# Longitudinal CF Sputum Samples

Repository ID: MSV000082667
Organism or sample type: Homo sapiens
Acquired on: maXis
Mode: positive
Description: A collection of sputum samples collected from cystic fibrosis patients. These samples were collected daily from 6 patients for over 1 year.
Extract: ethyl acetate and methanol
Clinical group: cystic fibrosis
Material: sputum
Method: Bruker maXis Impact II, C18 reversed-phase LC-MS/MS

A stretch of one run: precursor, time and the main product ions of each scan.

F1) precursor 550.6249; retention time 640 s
[192.1138, 7]
[233.1251, 7]
[257.2202, 7]
[264.2013, 5]
[298.3518, 6]
[357.2016, 8]
[433.2213, 6]
[441.2226, 5]
[449.4218, 9]
[550.6287, 100]

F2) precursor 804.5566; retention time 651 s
[146.9807, 24]
[184.0721, 100]
[185.0763, 13]
[603.5518, 12]
[621.4839, 21]
[622.4828, 13]
[625.5128, 39]
[745.4777, 31]
[749.5168, 25]
[804.5494, 17]

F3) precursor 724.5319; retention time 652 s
[146.9809, 100]
[164.0085, 29]
[184.0715, 50]
[337.2730, 61]
[523.4709, 68]
[545.4509, 96]
[585.5207, 40]
[664.4706, 36]
[669.4414, 97]
[679.4709, 28]

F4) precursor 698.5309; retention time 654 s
[124.9984, 4]
[184.0728, 100]
[185.0726, 5]
[264.2691, 11]
[337.2734, 39]
[338.2773, 10]
[364.2574, 9]
[514.4598, 8]
[515.4615, 4]
[638.4385, 4]

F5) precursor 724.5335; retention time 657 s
[146.9818, 38]
[184.0740, 15]
[337.2698, 19]
[523.4716, 18]
[540.4738, 7]
[545.4528, 24]
[664.4659, 7]
[667.4791, 6]
[669.4473, 22]
[722.5536, 100]

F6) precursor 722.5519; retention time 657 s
[120.9642, 3]
[184.0719, 33]
[185.0747, 6]
[337.2764, 4]
[540.4793, 5]
[542.4872, 4]
[578.5164, 3]
[585.5244, 3]
[664.4685, 4]
[722.5518, 100]

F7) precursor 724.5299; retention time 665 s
[146.9803, 100]
[184.0723, 19]
[337.2720, 45]
[523.4732, 44]
[540.4795, 31]
[542.4858, 19]
[545.4532, 45]
[666.4788, 19]
[669.4451, 80]
[722.5520, 33]

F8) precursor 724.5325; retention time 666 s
[146.9796, 88]
[184.0725, 30]
[337.2731, 79]
[523.4686, 43]
[540.4728, 26]
[541.4789, 24]
[545.4501, 100]
[664.4612, 22]
[666.4802, 19]
[669.4457, 86]

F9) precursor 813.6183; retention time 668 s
[146.9807, 12]
[184.0723, 100]
[185.0773, 10]
[627.5257, 4]
[751.5239, 6]
[754.5350, 5]
[757.5139, 7]
[810.5859, 9]
[811.6118, 4]
[813.6119, 4]

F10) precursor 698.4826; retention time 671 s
[184.0723, 100]
[185.0753, 7]
[337.2749, 54]
[338.2743, 15]
[339.2904, 10]
[364.2648, 22]
[559.5060, 7]
[639.4725, 8]
[640.4621, 5]
[698.4868, 16]

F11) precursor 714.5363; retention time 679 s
[135.1201, 10]
[137.0971, 13]
[146.9812, 11]
[184.0728, 100]
[193.1555, 16]
[337.2703, 13]
[363.1758, 17]
[497.2742, 50]
[577.5143, 12]
[655.4562, 13]

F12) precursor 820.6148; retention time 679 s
[146.9868, 17]
[184.0712, 100]
[185.0721, 11]
[754.5368, 36]
[755.5392, 11]
[760.5320, 10]
[774.5285, 9]
[817.6008, 9]
[818.5974, 10]
[820.6112, 13]

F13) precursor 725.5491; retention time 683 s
[86.0949, 14]
[146.9828, 69]
[184.0717, 16]
[337.2748, 43]
[338.2751, 12]
[523.4682, 38]
[540.4694, 21]
[545.4500, 100]
[669.4475, 42]
[723.5421, 23]

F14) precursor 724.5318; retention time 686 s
[184.0691, 30]
[337.2723, 49]
[338.2811, 27]
[363.2937, 36]
[585.5245, 49]
[664.4650, 23]
[669.4427, 100]
[679.4672, 22]
[722.5086, 80]
[724.5250, 57]

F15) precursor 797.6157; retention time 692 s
[184.0715, 100]
[185.0759, 5]
[186.0747, 5]
[195.0036, 5]
[728.5177, 8]
[735.5241, 8]
[794.6040, 11]
[795.5370, 6]
[795.5999, 5]
[797.6197, 9]

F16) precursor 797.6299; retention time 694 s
[146.9820, 8]
[184.0719, 100]
[195.0018, 6]
[546.4567, 5]
[728.5157, 10]
[734.5183, 8]
[735.5234, 6]
[737.5369, 5]
[794.6002, 17]
[797.6216, 10]

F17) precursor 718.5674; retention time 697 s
[84.0889, 4]
[184.0721, 100]
[185.0743, 14]
[339.2888, 8]
[577.5254, 12]
[578.5294, 10]
[578.6177, 4]
[679.4653, 4]
[716.5486, 7]
[718.5699, 12]

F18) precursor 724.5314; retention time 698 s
[164.0068, 41]
[337.2706, 52]
[363.2870, 23]
[364.2654, 24]
[584.5077, 26]
[585.5285, 49]
[665.4751, 43]
[669.4446, 76]
[721.5696, 25]
[722.5070, 100]

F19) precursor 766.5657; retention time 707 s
[125.0081, 10]
[146.9811, 12]
[164.0082, 7]
[184.0729, 100]
[195.0201, 10]
[339.2891, 15]
[707.5177, 13]
[708.4961, 9]
[727.4864, 7]
[766.5558, 16]

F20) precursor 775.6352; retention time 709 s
[164.0083, 6]
[184.0735, 100]
[185.0749, 11]
[361.2844, 7]
[385.2762, 24]
[389.3063, 9]
[392.2856, 8]
[634.5276, 8]
[731.4969, 10]
[772.6137, 6]

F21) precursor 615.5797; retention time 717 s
[131.1586, 10]
[205.0916, 9]
[209.0733, 7]
[271.1329, 9]
[283.2582, 7]
[327.1511, 8]
[393.1953, 12]
[613.3559, 7]
[613.4688, 12]
[615.5822, 100]

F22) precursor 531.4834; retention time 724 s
[101.0589, 5]
[123.0792, 5]
[191.1025, 6]
[195.1012, 6]
[217.0782, 7]
[283.2730, 5]
[403.3227, 5]
[528.5459, 6]
[529.4089, 11]
[531.4836, 100]

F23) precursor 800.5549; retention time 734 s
[120.9630, 24]
[164.0061, 31]
[184.0735, 100]
[195.0051, 13]
[757.5112, 20]
[758.5280, 13]
[796.5181, 14]
[797.5380, 10]
[798.5251, 10]
[800.5567, 10]

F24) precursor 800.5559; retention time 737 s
[120.9630, 16]
[184.0707, 100]
[186.0743, 9]
[198.8809, 7]
[557.5059, 7]
[613.5632, 8]
[757.5140, 11]
[796.5230, 18]
[797.5288, 7]
[800.5634, 12]

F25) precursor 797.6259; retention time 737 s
[146.9835, 9]
[184.0725, 100]
[185.0757, 6]
[186.0779, 6]
[194.9966, 8]
[591.5694, 7]
[670.4485, 7]
[735.5218, 5]
[793.5919, 8]
[794.5779, 6]

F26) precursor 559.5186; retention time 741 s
[104.0497, 8]
[155.0678, 9]
[235.1265, 6]
[267.1171, 7]
[293.1394, 8]
[295.1254, 7]
[460.3761, 7]
[473.3810, 8]
[557.5164, 10]
[559.5126, 100]

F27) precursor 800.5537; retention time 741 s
[146.9791, 13]
[184.0741, 100]
[185.0748, 8]
[330.1635, 10]
[385.2708, 9]
[757.5045, 13]
[796.6287, 9]
[797.5286, 23]
[798.5192, 12]
[800.5569, 22]

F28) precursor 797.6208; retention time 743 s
[146.9817, 26]
[184.0729, 100]
[195.0025, 7]
[728.5237, 10]
[737.5592, 9]
[754.4980, 5]
[755.4849, 9]
[757.5379, 7]
[794.5992, 11]
[795.6085, 17]

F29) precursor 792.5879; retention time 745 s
[146.9799, 12]
[184.0739, 100]
[587.5363, 10]
[588.5354, 9]
[605.5574, 10]
[731.4930, 14]
[733.5195, 36]
[734.5106, 10]
[737.5445, 9]
[792.5903, 55]

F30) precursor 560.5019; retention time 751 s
[92.0548, 3]
[213.2011, 3]
[281.2586, 3]
[312.9863, 3]
[321.1193, 3]
[328.3097, 3]
[486.9541, 3]
[557.5229, 3]
[558.4168, 3]
[560.5030, 100]

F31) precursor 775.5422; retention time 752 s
[120.9638, 11]
[164.0092, 26]
[184.0712, 100]
[185.0752, 11]
[385.2675, 11]
[597.4852, 16]
[633.5178, 16]
[721.4819, 11]
[731.4996, 25]
[732.4976, 11]

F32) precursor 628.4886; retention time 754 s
[264.2678, 11]
[265.2736, 6]
[281.0561, 9]
[283.1858, 7]
[325.1562, 8]
[560.5040, 100]
[560.5969, 6]
[561.5061, 48]
[585.5391, 6]
[625.5167, 6]

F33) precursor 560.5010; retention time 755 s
[131.0850, 2]
[183.0618, 2]
[184.0735, 2]
[197.0760, 2]
[327.1458, 3]
[347.2533, 2]
[475.4153, 1]
[512.4485, 2]
[542.4866, 1]
[560.5025, 100]

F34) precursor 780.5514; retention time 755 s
[146.9808, 91]
[184.0726, 68]
[575.5051, 42]
[597.4844, 61]
[598.4868, 31]
[599.5063, 30]
[721.4760, 74]
[722.4789, 25]
[723.4930, 41]
[780.5549, 100]

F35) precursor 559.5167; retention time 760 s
[152.1480, 6]
[181.0809, 5]
[250.1932, 5]
[255.1173, 5]
[262.2463, 5]
[264.2757, 11]
[431.3463, 5]
[514.3229, 8]
[556.4771, 5]
[559.5197, 100]

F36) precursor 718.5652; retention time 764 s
[123.1151, 17]
[164.0056, 9]
[184.0706, 100]
[193.0658, 9]
[195.0060, 10]
[323.1463, 8]
[349.1609, 8]
[575.4976, 9]
[577.5152, 12]
[716.5458, 10]

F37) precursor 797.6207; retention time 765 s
[146.9814, 13]
[184.0728, 100]
[194.9977, 21]
[526.3665, 8]
[545.4437, 8]
[728.4954, 8]
[735.5192, 9]
[737.5345, 8]
[755.4980, 10]
[757.5139, 9]

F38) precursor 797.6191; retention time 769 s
[133.0514, 7]
[146.9803, 12]
[162.9679, 6]
[184.0722, 100]
[186.0770, 8]
[195.0015, 12]
[625.5140, 6]
[737.4549, 6]
[737.5394, 17]
[738.5401, 6]

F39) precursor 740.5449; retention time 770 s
[110.1019, 5]
[129.0693, 5]
[146.9803, 14]
[184.0728, 100]
[186.0734, 9]
[333.2689, 5]
[603.5286, 13]
[670.5954, 8]
[681.4731, 6]
[695.4963, 6]

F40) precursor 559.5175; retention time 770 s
[83.0823, 11]
[107.0852, 11]
[143.0878, 6]
[231.0789, 9]
[249.1451, 6]
[279.1146, 11]
[319.2227, 8]
[367.2124, 11]
[525.3335, 8]
[559.5164, 100]

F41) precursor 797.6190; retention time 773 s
[181.0228, 5]
[184.0716, 100]
[185.0794, 8]
[195.0029, 7]
[339.2964, 6]
[349.1981, 8]
[736.5289, 6]
[737.5420, 10]
[756.5469, 6]
[782.5717, 9]

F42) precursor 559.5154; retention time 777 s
[177.0919, 9]
[233.1488, 6]
[239.1266, 8]
[254.1581, 6]
[261.1470, 10]
[345.1385, 8]
[401.2830, 8]
[459.3469, 7]
[557.5115, 12]
[559.5129, 100]

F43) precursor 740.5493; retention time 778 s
[145.9985, 8]
[164.0126, 8]
[184.0729, 100]
[185.0705, 11]
[186.0739, 8]
[307.2940, 7]
[603.5234, 13]
[670.6172, 8]
[681.4702, 27]
[740.5400, 10]

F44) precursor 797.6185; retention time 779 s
[146.9814, 5]
[184.0724, 100]
[195.0116, 5]
[637.5386, 5]
[728.5223, 9]
[739.5546, 6]
[794.4935, 5]
[794.5943, 11]
[795.5909, 7]
[797.6108, 8]

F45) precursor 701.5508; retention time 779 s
[124.9756, 8]
[184.0730, 100]
[207.2021, 7]
[251.1238, 7]
[306.2643, 8]
[337.1105, 7]
[337.2719, 21]
[339.2832, 14]
[364.2841, 7]
[686.4508, 10]

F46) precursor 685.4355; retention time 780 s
[109.0652, 1]
[123.0429, 1]
[354.1938, 1]
[496.2758, 2]
[497.2719, 2]
[552.3330, 2]
[553.3467, 1]
[608.3979, 1]
[609.4053, 3]
[685.4381, 100]

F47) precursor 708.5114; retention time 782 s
[184.0733, 100]
[495.2647, 25]
[496.2697, 11]
[551.3259, 37]
[552.3310, 17]
[607.3926, 40]
[608.3896, 17]
[609.3995, 6]
[663.4542, 26]
[664.4586, 8]

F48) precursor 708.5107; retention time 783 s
[184.0730, 100]
[185.0758, 10]
[495.2658, 59]
[496.2673, 15]
[551.3293, 84]
[552.3292, 32]
[607.3899, 69]
[608.3950, 24]
[663.4537, 47]
[664.4556, 23]

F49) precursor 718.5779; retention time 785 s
[153.1255, 7]
[184.0736, 100]
[265.2554, 7]
[266.2567, 9]
[439.2196, 8]
[496.2823, 7]
[577.5196, 17]
[581.5021, 8]
[605.5452, 10]
[607.3897, 12]

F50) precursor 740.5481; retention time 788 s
[146.9797, 5]
[164.0049, 6]
[177.1637, 3]
[184.0731, 100]
[185.0759, 11]
[186.0791, 4]
[195.0024, 4]
[603.5288, 12]
[682.4828, 4]
[738.5005, 4]

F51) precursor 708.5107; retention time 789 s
[184.0727, 100]
[185.0762, 7]
[495.2669, 9]
[496.2627, 2]
[551.3323, 8]
[607.3888, 15]
[608.3958, 6]
[663.4514, 12]
[664.4514, 4]
[706.5337, 7]

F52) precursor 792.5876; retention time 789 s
[146.9833, 8]
[184.0729, 100]
[185.0762, 6]
[605.5458, 29]
[606.5522, 13]
[733.5127, 20]
[734.5263, 5]
[735.5214, 5]
[790.5607, 6]
[792.5839, 21]

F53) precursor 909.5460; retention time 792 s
[283.0193, 100]
[286.9957, 6]
[627.5300, 12]
[628.5394, 11]
[629.5336, 9]
[630.5535, 12]
[649.5172, 19]
[780.5507, 8]
[907.5257, 21]
[909.5509, 50]

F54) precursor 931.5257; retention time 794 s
[283.0178, 18]
[286.9896, 31]
[305.0099, 10]
[728.5690, 8]
[794.3787, 6]
[794.6462, 6]
[796.5168, 14]
[929.5104, 7]
[929.5439, 10]
[931.5308, 100]

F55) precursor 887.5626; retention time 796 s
[184.0748, 37]
[283.0181, 100]
[341.3042, 21]
[603.5322, 11]
[625.5192, 20]
[627.5294, 75]
[628.5376, 19]
[629.5497, 47]
[754.5684, 9]
[885.5444, 23]

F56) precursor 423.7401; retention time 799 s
[125.0027, 32]
[173.0092, 26]
[181.0495, 29]
[184.0739, 100]
[189.0025, 29]
[191.0008, 23]
[197.0547, 35]
[337.1663, 26]
[355.2041, 23]
[367.2035, 29]

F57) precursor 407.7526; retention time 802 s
[86.0941, 13]
[163.0161, 22]
[329.1720, 13]
[331.1277, 16]
[331.2158, 13]
[332.2162, 14]
[333.1501, 16]
[335.1646, 100]
[353.1790, 17]
[355.1883, 43]

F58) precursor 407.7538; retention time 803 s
[163.0126, 32]
[181.0230, 28]
[184.0709, 42]
[331.2113, 19]
[333.1506, 69]
[335.1669, 100]
[351.1614, 19]
[353.1788, 42]
[355.1917, 78]
[356.1936, 23]

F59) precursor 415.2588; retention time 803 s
[109.1004, 55]
[163.0139, 68]
[190.9603, 55]
[327.1635, 67]
[331.2142, 63]
[333.1489, 78]
[335.1687, 70]
[337.2134, 63]
[347.1877, 100]
[365.2016, 74]

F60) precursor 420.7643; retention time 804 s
[163.0119, 21]
[190.9588, 18]
[333.1517, 20]
[335.1651, 100]
[336.1712, 25]
[337.1799, 24]
[337.2058, 16]
[339.2203, 25]
[353.1824, 27]
[355.1915, 81]

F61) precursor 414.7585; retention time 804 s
[124.9979, 38]
[226.9357, 41]
[274.0157, 100]
[319.1960, 45]
[327.1613, 76]
[331.2124, 53]
[337.2043, 71]
[339.2277, 48]
[347.1892, 38]
[355.1984, 44]

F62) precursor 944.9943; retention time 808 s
[95.0831, 19]
[220.9118, 18]
[341.3100, 19]
[359.1682, 40]
[361.1889, 25]
[457.2383, 22]
[497.1659, 24]
[508.2388, 20]
[933.4863, 19]
[944.9921, 100]

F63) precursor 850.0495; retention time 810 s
[136.0777, 9]
[465.1134, 9]
[510.2710, 11]
[574.6724, 10]
[733.5407, 9]
[793.3170, 9]
[807.9982, 100]
[808.9845, 11]
[809.6936, 10]
[824.6717, 10]

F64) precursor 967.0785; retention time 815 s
[217.1240, 6]
[445.2661, 7]
[625.8377, 7]
[703.3123, 8]
[798.6246, 7]
[856.9543, 9]
[867.4647, 6]
[922.0137, 100]
[923.0148, 31]
[943.5607, 6]

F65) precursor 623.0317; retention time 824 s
[331.9529, 20]
[410.3474, 21]
[413.9726, 22]
[449.4146, 19]
[455.9818, 23]
[472.9075, 16]
[540.0084, 100]
[540.2596, 19]
[558.0128, 19]
[623.0326, 44]

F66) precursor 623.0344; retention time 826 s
[191.9615, 18]
[249.9163, 28]
[296.9135, 18]
[326.9475, 18]
[331.9582, 17]
[383.4406, 21]
[531.4814, 19]
[540.0029, 67]
[558.0150, 28]
[623.0322, 100]

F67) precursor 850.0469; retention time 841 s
[535.7970, 5]
[588.8174, 4]
[628.6440, 4]
[702.8498, 4]
[725.0176, 6]
[808.0011, 100]
[808.9911, 10]
[809.0164, 14]
[810.0154, 3]
[811.0020, 4]
